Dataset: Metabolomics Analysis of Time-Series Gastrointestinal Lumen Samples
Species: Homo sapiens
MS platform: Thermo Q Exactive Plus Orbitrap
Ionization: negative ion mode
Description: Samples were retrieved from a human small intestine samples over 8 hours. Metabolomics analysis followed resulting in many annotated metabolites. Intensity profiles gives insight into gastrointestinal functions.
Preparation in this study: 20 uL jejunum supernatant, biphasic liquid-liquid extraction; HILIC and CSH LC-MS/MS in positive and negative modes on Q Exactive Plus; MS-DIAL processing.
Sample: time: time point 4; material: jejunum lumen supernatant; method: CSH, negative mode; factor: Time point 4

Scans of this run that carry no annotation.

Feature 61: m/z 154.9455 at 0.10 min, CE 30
72.991	2
154.945	100

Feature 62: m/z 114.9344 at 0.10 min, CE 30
97.930	1
103.960	1
114.934	100

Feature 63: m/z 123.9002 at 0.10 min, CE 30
81.706	2
123.900	100

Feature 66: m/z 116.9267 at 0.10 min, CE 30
84.688	1
89.715	1
99.924	28
116.926	100

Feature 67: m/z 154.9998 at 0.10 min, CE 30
72.991	100

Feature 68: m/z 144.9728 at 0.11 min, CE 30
72.194	75
82.630	81
85.395	93
106.210	82
133.389	100

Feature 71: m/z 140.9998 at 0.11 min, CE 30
71.958	75
74.032	84
78.003	85
84.075	82
86.073	72
90.003	97
93.972	90
94.938	91
96.105	93
101.118	85
113.069	100
113.890	93
127.946	73
129.919	87

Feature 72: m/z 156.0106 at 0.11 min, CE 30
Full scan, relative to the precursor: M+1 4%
78.972	2
79.979	4
92.049	47
118.865	1
156.011	100

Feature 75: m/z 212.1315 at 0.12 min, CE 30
92.049	31
134.026	5
136.042	22
141.000	34
146.096	48
148.111	100
156.010	22
212.135	8

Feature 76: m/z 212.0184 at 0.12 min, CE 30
92.049	34
134.026	6
136.042	26
141.000	36
146.096	48
148.111	100
156.011	21

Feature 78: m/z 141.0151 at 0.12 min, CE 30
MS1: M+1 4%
73.322	56
79.517	61
85.432	61
96.604	55
101.687	60
106.526	67
141.018	100

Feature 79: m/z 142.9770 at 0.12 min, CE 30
130.442	19
142.977	100

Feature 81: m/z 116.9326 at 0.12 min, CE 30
95.102	4
99.924	90
116.934	100

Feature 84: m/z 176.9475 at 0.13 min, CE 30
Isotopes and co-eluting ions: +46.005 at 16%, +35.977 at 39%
76.968	1
94.979	7
156.941	100
158.937	9
174.952	1
176.947	18

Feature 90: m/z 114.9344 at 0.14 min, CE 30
91.038	1
97.929	2
114.934	100

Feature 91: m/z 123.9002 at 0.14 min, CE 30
105.436	2
121.676	2
123.900	100

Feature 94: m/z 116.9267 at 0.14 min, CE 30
73.028	2
99.924	33
113.153	1
116.927	100

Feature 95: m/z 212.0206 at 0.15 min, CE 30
92.049	31
134.026	5
136.042	25
141.000	34
146.096	47
148.111	100
156.011	20

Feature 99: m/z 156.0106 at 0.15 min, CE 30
78.972	2
79.979	2
92.049	44
102.858	1
114.131	1
156.011	100

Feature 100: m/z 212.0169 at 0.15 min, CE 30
92.049	27
136.042	21
141.000	31
146.096	44
148.111	100
156.011	24
212.013	6

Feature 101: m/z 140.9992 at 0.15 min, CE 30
72.701	97
109.026	100

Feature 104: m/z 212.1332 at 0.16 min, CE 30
92.049	31
134.026	7
136.042	23
141.000	30
146.096	49
148.111	100
156.010	20

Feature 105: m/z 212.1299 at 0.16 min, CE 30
92.049	31
134.027	5
136.042	25
141.000	37
146.096	44
148.111	100
156.010	23

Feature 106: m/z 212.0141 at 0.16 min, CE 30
92.049	34
134.026	6
136.042	23
141.000	34
146.096	49
148.111	100
156.011	24

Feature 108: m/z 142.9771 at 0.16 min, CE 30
142.977	100
143.023	76
143.034	18
143.106	27

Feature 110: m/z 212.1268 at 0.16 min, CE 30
92.049	31
134.026	6
136.042	27
141.000	31
146.096	45
148.111	100
156.011	19

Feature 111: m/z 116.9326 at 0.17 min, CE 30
71.034	3
92.960	3
99.924	61
116.933	100

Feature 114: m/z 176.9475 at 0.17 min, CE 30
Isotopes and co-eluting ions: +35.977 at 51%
94.979	8
156.941	100
158.936	9
174.953	2
176.947	19

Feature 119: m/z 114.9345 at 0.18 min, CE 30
114.934	100
115.074	1

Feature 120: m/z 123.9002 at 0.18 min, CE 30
87.985	2
95.948	2
123.900	100
